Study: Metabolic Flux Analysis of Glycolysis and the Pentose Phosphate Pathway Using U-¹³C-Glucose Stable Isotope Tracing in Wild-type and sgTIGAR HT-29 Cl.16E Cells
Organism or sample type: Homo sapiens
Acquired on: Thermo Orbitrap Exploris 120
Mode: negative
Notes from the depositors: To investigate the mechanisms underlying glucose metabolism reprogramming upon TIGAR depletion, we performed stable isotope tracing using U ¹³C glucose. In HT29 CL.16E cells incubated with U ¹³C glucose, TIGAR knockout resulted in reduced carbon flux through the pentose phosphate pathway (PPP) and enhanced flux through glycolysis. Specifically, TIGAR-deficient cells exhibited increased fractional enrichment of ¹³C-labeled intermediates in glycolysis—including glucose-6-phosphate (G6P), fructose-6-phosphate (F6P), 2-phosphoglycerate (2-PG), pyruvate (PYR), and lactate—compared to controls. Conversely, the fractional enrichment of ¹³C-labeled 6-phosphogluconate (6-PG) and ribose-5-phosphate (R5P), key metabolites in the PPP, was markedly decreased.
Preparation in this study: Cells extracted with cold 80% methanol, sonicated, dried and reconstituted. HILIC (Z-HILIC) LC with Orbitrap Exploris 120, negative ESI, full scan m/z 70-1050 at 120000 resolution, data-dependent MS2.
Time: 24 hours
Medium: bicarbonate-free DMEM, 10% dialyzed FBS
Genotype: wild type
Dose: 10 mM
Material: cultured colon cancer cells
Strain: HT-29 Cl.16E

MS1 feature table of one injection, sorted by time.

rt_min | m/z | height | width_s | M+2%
6.84 | 78.9590 | 4.5e5 | 4 | -
6.84 | 177.0225 | 3.7e5 | 2 | -
6.84 | 629.0105 | 2.3e5 | 5 | -
6.85 | 111.0088 | 1.5e6 | 2 | -
6.85 | 297.0002 | 4.1e5 | 3 | -
6.85 | 118.0412 | 3.3e5 | 4 | -
6.85 | 194.0298 | 1.7e6 | 1 | -
6.85 | 615.0559 | 1.6e6 | 5 | -
6.85 | 614.0525 | 1.4e6 | 4 | -
6.85 | 113.0155 | 1.3e6 | 4 | -
6.85 | 411.0218 | 1.2e6 | 4 | -
6.85 | 612.0458 | 1.0e6 | 5 | -
6.85 | 636.0345 | 1.0e6 | 5 | -
6.85 | 589.0606 | 6.9e5 | 4 | -
6.85 | 408.0117 | 6.5e5 | 4 | -
6.85 | 634.0277 | 6.5e5 | 5 | -
6.85 | 635.0313 | 5.3e5 | 4 | -
6.85 | 300.0103 | 5.1e5 | 3 | -
6.85 | 301.0137 | 4.6e5 | 3 | 8
6.85 | 134.8947 | 4.2e5 | 9 | -
6.85 | 175.0158 | 4.1e5 | 2 | -
6.85 | 299.0069 | 3.4e5 | 4 | -
6.85 | 409.0150 | 3.2e5 | 4 | -
6.85 | 294.9934 | 3.1e5 | 3 | -
6.85 | 402.9948 | 2.8e5 | 4 | -
6.85 | 134.0361 | 2.4e5 | 4 | -
6.85 | 607.0292 | 3.8e5 | 5 | -
6.85 | 173.0091 | 3.5e5 | 4 | -
6.85 | 92.0345 | 2.9e5 | 9 | -
6.85 | 203.0866 | 2.9e5 | 4 | -
6.85 | 624.5417 | 2.4e5 | 3 | -
6.85 | 133.0328 | 2.1e5 | 4 | -
6.85 | 633.0237 | 2.0e5 | 3 | -
6.85 | 88.9880 | 2.0e5 | 14 | -
6.85 | 636.5360 | 1.9e5 | 4 | -
6.85 | 176.0192 | 1.9e5 | 3 | -
6.86 | 637.0379 | 1.2e6 | 5 | -
6.86 | 178.0259 | 6.7e5 | 4 | -
6.86 | 659.0199 | 3.9e5 | 5 | -
6.86 | 89.0429 | 3.2e5 | 4 | -
6.86 | 584.0438 | 2.3e5 | 4 | -
6.86 | 653.0129 | 2.1e5 | 4 | -
6.86 | 740.0196 | 2.0e5 | 5 | -
6.86 | 112.0121 | 9.7e5 | 2 | -
6.86 | 179.0293 | 6.4e5 | 4 | -
6.86 | 175.0159 | 3.9e5 | 1 | -
6.86 | 177.0226 | 3.6e5 | 1 | -
6.86 | 656.0097 | 2.4e5 | 5 | -
6.86 | 741.0230 | 2.3e5 | 5 | -
6.87 | 658.0165 | 3.2e5 | 5 | -
6.87 | 137.0277 | 6.5e5 | 4 | -
6.88 | 194.9058 | 1.4e6 | 2 | -
6.89 | 195.9058 | 2.5e5 | 10 | -
6.90 | 96.9696 | 2.8e5 | 18 | -
6.90 | 272.8832 | 2.3e5 | 9 | -
6.90 | 116.9286 | 6.6e5 | 10 | -
6.95 | 141.0170 | 2.0e6 | 5 | -
6.96 | 481.0038 | 3.3e5 | 8 | -
6.96 | 499.9757 | 2.0e5 | 8 | -
6.96 | 477.9938 | 5.6e5 | 9 | -
6.96 | 500.9791 | 2.8e5 | 8 | 34
6.96 | 116.9725 | 2.0e5 | 11 | -
6.97 | 478.9971 | 7.6e5 | 9 | -
6.97 | 500.9664 | 2.1e5 | 8 | -
7.03 | 116.9286 | 5.4e5 | 4 | -
7.05 | 255.1075 | 1.4e6 | 9 | -
7.05 | 154.9474 | 3.1e5 | 35 | -
7.05 | 156.0779 | 2.0e5 | 7 | -
7.05 | 231.0630 | 3.0e5 | 8 | -
7.05 | 92.0345 | 2.1e5 | 12 | -
7.05 | 501.1168 | 2.0e5 | 11 | -
7.05 | 533.2043 | 2.0e5 | 6 | -
7.06 | 131.0826 | 1.7e6 | 8 | -
7.06 | 369.1980 | 6.5e5 | 5 | -
7.06 | 337.1106 | 2.3e5 | 9 | -
7.06 | 451.2012 | 1.9e5 | 6 | -
7.06 | 258.0820 | 1.0e6 | 7 | -
7.08 | 419.1137 | 2.6e5 | 10 | -
7.15 | 143.9915 | 5.7e5 | 17 | -
7.15 | 194.9058 | 8.5e5 | 25 | -
7.18 | 116.9725 | 2.2e5 | 9 | -
7.19 | 131.0826 | 4.8e5 | 5 | -
7.20 | 141.0170 | 2.0e6 | 12 | -
7.20 | 92.0345 | 2.0e5 | 3 | -
7.20 | 96.9696 | 2.1e5 | 15 | -
7.22 | 116.9286 | 6.0e5 | 11 | -
7.22 | 141.0170 | 2.0e6 | 3 | -
7.23 | 116.9725 | 2.5e5 | 4 | -
7.27 | 305.0231 | 3.3e5 | 35 | -
7.27 | 91.0504 | 2.1e5 | 9 | -
7.28 | 143.9915 | 6.9e5 | 8 | -
7.29 | 223.0201 | 2.3e5 | 103 | -
7.30 | 116.9286 | 5.8e5 | 3 | -
7.31 | 143.9915 | 6.7e5 | 8 | -
7.31 | 116.9725 | 2.7e5 | 8 | -
7.32 | 387.0262 | 2.0e5 | 22 | -
7.35 | 116.9286 | 5.7e5 | 6 | -
7.37 | 141.0170 | 1.9e6 | 13 | -
7.38 | 145.0983 | 1.4e6 | 2 | -
7.43 | 227.1013 | 9.3e5 | 4 | -
